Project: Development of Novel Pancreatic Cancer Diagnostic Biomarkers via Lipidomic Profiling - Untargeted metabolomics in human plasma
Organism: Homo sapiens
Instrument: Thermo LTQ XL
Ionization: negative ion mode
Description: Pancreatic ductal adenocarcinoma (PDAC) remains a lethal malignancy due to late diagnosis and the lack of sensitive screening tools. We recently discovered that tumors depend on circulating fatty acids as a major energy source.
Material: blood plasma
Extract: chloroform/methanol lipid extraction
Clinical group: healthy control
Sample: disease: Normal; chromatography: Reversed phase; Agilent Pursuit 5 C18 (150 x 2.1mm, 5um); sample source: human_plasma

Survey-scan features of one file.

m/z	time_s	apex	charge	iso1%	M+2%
114.0	16	3.4e4	-	-	-
163.0	18	4.0e4	-	-	-
91.0	31	2.0e5	-	-	-
170.9	38	5.9e4	-	-	-
170.9	48	5.5e4	-	-	-
91.0	51	1.9e5	-	-	-
105.0	51	6.2e4	-	-	-
162.8	63	7.8e5	-	-	-
164.9	63	2.6e5	-	-	-
160.8	63	7.9e5	-	-	-
154.9	63	2.3e5	-	-	-
94.9	65	1.0e6	-	-	-
152.9	65	9.6e5	-	-	-
150.9	65	9.2e5	-	-	-
268.8	65	8.2e5	-	-	-
210.8	65	5.5e5	-	-	-
270.8	65	5.3e5	-	-	-
266.8	65	5.2e5	-	-	-
208.8	65	4.7e5	-	-	-
154.9	65	2.9e5	-	-	-
212.8	65	2.9e5	-	-	-
215.0	66	3.1e6	-	-	-
217.0	66	9.8e5	-	-	-
187.0	66	4.9e5	-	-	-
92.9	67	1.0e6	-	-	-
160.9	67	3.9e5	-	-	-
218.9	67	3.3e5	-	-	-
220.9	67	3.2e5	-	-	-
278.8	67	2.9e5	-	-	-
225.1	67	1.4e6	-	-	-
269.0	68	2.7e5	-	-	-
230.9	70	2.3e5	-	-	-
286.9	70	2.0e5	-	-	-
179.1	71	1.5e6	-	-	-
91.0	71	2.5e5	-	-	-
103.0	71	1.6e6	-	-	-
105.0	71	5.6e5	-	-	-
228.9	72	3.4e5	-	-	-
170.9	73	4.1e5	-	-	-
296.9	73	2.0e5	-	-	-
240.9	73	1.6e5	-	-	-
113.0	74	2.5e6	-	-	-
181.0	74	5.1e5	-	-	-
238.9	74	4.8e5	-	-	-
306.9	74	2.6e5	-	-	-
249.0	74	4.3e5	-	-	-
157.0	77	2.5e5	-	-	-
420.2	78	1.6e5	-	-	-
147.0	78	2.0e5	-	-	-
218.9	79	1.6e5	-	-	-
220.9	79	1.4e5	-	-	-
150.9	80	3.4e5	-	-	-
152.9	80	3.1e5	-	-	-
210.8	80	2.1e5	-	-	-
167.0	80	1.9e5	-	-	-
208.8	80	1.8e5	-	-	-
266.8	80	1.7e5	-	-	-
270.8	80	1.6e5	-	-	-
213.0	80	1.4e5	-	-	-
178.1	81	1.4e5	-	-	-
367.2	83	4.4e5	-	-	-
129.1	83	3.2e5	-	-	-
199.8	86	1.8e5	-	-	-
369.2	89	1.4e5	-	-	-
162.8	89	7.8e5	-	-	-
197.8	89	3.7e5	-	-	-
164.8	89	2.6e5	-	-	-
160.8	90	8.4e5	-	-	-
169.0	102	9.7e4	-	-	-
195.8	104	2.9e5	-	-	-
410.2	105	1.9e6	-	-	-
412.2	106	6.1e5	1	22	-
411.2	106	4.5e5	-	-	-
420.2	107	2.3e6	1	23	-
374.2	107	3.2e5	-	-	-
91.0	110	1.7e5	-	-	-
239.1	110	1.6e5	-	-	-
152.9	113	1.1e5	-	-	-
150.9	114	1.1e5	-	-	-
219.8	118	1.1e5	-	-	-
221.8	118	7.8e4	-	-	-
255.8	118	1.1e5	-	-	-
257.8	118	1.0e5	-	-	-
293.2	124	1.4e6	1	17	-
329.2	124	4.0e5	-	-	-
351.1	124	2.1e5	-	-	-
191.1	124	2.1e5	-	-	-
331.1	124	1.2e5	-	-	-
361.2	124	1.1e5	-	-	-
236.1	125	7.4e4	-	-	-
187.0	130	9.8e4	-	-	-
164.9	131	1.3e5	-	-	-
390.2	134	2.3e5	-	-	-
426.2	134	1.5e5	-	-	-
228.9	134	1.0e5	-	-	-
230.9	134	5.9e4	-	-	-
105.0	136	2.0e5	-	-	-
170.9	143	1.4e5	-	-	-
163.0	144	4.7e4	-	-	-
267.1	150	7.4e4	-	-	-
